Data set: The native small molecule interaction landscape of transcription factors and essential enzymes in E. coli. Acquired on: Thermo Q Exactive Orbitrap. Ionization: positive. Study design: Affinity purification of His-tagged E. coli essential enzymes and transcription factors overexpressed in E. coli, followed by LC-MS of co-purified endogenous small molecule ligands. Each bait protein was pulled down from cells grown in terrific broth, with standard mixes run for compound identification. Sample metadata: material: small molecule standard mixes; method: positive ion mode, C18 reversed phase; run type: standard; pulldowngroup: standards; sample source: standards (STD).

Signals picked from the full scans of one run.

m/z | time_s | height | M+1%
418.811 | 9 | 7.0e4 | -
244.415 | 9 | 4.4e4 | -
192.976 | 9 | 4.3e4 | -
159.946 | 10 | 1.6e5 | -
222.899 | 10 | 1.4e5 | -
178.922 | 10 | 1.3e5 | -
367.822 | 10 | 1.3e5 | -
294.903 | 10 | 1.0e5 | -
291.897 | 10 | 7.7e4 | -
351.850 | 10 | 7.5e4 | -
479.730 | 10 | 6.4e4 | -
317.795 | 10 | 6.3e4 | -
397.881 | 10 | 6.2e4 | -
295.902 | 10 | 5.9e4 | -
402.890 | 10 | 4.8e4 | -
362.793 | 10 | 4.4e4 | -
298.899 | 10 | 4.3e4 | -
310.907 | 10 | 4.2e4 | -
423.804 | 10 | 4.1e4 | -
237.407 | 10 | 4.0e4 | -
211.907 | 10 | 3.7e4 | -
199.869 | 10 | 3.7e4 | -
225.897 | 10 | 3.5e4 | -
337.860 | 10 | 3.4e4 | -
369.209 | 10 | 3.3e4 | -
157.978 | 10 | 3.2e4 | -
194.937 | 10 | 3.2e4 | -
162.878 | 11 | 3.4e5 | -
205.988 | 11 | 3.1e5 | -
481.725 | 11 | 2.6e5 | -
342.886 | 11 | 2.2e5 | -
245.865 | 11 | 1.8e5 | -
496.712 | 11 | 1.6e5 | -
334.808 | 11 | 1.4e5 | -
250.894 | 11 | 1.3e5 | -
402.830 | 11 | 1.3e5 | -
540.746 | 11 | 1.2e5 | -
191.881 | 11 | 1.2e5 | -
466.788 | 11 | 1.2e5 | -
189.978 | 11 | 1.1e5 | -
